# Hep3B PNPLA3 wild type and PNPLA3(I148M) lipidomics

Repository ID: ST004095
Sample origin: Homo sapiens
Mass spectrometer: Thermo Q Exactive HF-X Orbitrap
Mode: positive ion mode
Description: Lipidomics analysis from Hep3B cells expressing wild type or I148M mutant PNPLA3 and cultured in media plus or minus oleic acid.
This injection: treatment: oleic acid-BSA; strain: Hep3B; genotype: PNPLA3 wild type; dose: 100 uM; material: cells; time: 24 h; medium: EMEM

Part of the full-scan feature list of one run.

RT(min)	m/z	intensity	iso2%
10.74	201.6437	1.2e6	-
10.74	302.7942	6.7e5	-
10.76	844.5257	3.2e6	-
10.76	800.9077	1.6e6	-
10.76	1562.1163	1.4e6	-
10.76	1588.1288	1.2e6	-
10.76	806.9837	1.1e6	-
10.76	201.6384	1.0e6	-
10.77	1409.1043	2.9e6	-
10.77	201.8896	8.3e5	-
10.77	201.8942	7.9e5	-
10.77	725.5189	7.3e5	-
10.79	806.6386	2.8e6	-
10.79	798.5280	1.7e6	-
10.79	678.5066	9.9e5	-
10.80	760.6280	6.7e6	-
10.80	1638.1457	4.2e6	-
10.80	713.0713	1.5e6	-
10.82	707.5981	3.7e6	-
10.82	744.4955	3.6e6	-
10.82	714.5052	2.5e6	-
10.82	858.5984	2.0e6	-
10.82	1411.1106	1.3e6	-
10.83	706.1804	1.3e6	-
10.85	722.5522	2.1e6	-
10.85	1488.0992	1.4e6	-
10.86	1664.1602	2.4e6	69
10.86	840.6651	9.1e5	-
10.88	701.0831	3.1e6	-
10.88	712.0561	3.0e6	-
10.88	825.6092	1.8e6	-
10.88	870.5405	1.7e6	-
10.88	702.0741	1.4e6	-
10.88	706.8789	1.3e6	-
10.88	826.6012	9.8e5	-
10.88	208.1474	9.4e5	-
10.88	600.4671	9.1e5	-
10.89	1564.1317	5.1e6	-
10.89	786.5025	4.6e6	-
10.89	758.3829	1.4e6	-
10.89	751.5714	1.1e6	-
10.91	1596.0995	5.0e6	58
10.91	1570.0846	2.6e6	-
10.91	739.6096	1.1e6	-
10.91	706.3872	9.6e5	-
10.91	482.4047	7.9e5	-
10.92	682.5608	4.3e6	-
10.92	520.5084	2.2e6	-
10.92	878.5736	2.0e6	-
10.92	601.5188	1.6e6	-
10.92	302.7909	1.1e6	-
10.94	732.9187	1.2e6	-
10.94	821.5887	1.1e6	-
10.95	931.6077	1.6e6	-
10.95	1436.1270	1.1e6	-
10.98	214.4211	3.3e6	-
10.98	1622.1147	2.6e6	53
10.98	653.5468	2.3e6	-
10.99	664.4913	3.4e6	-
11.01	1602.0545	1.4e6	-
11.02	904.5900	6.3e6	20
11.02	797.0731	2.1e6	-
11.02	1946.8404	1.6e6	-
11.02	1494.1087	1.3e6	-
11.04	627.5340	6.3e6	-
11.04	732.6519	3.8e6	-
11.04	726.7942	3.5e6	-
11.04	784.0826	2.2e6	-
11.04	732.1948	2.1e6	-
11.04	887.5622	1.9e6	-
11.04	1701.0945	1.9e6	-
11.04	1544.0661	1.6e6	-
11.05	732.4919	7.0e6	-
11.05	911.5642	4.5e6	-
11.05	570.4574	1.6e6	-
11.05	734.5194	1.5e6	-
11.07	1548.0999	7.2e6	45
11.07	1572.0996	5.7e6	44
11.07	738.3800	3.7e6	-
11.07	732.9267	2.1e6	-
11.07	739.5960	1.3e6	-
11.08	1467.1077	2.7e6	-
11.08	1488.0960	2.0e6	-
11.08	1643.1100	1.4e6	-
11.08	858.5992	1.1e6	-
11.10	692.5125	3.3e6	-
11.10	884.6146	2.5e6	-
11.10	550.4911	1.9e6	-
11.10	718.5948	1.4e6	-
11.10	302.7886	1.3e6	-
11.11	786.5804	2.9e6	-
11.11	770.5075	2.0e6	-
11.11	1486.0806	1.0e6	-
11.13	678.5433	4.4e6	-
11.13	732.6741	2.7e6	-
11.13	783.4876	2.4e6	-
11.13	1489.0982	1.8e6	-
11.14	854.5745	6.0e6	-
11.14	1564.1294	5.3e6	-
11.14	738.3883	3.2e6	-
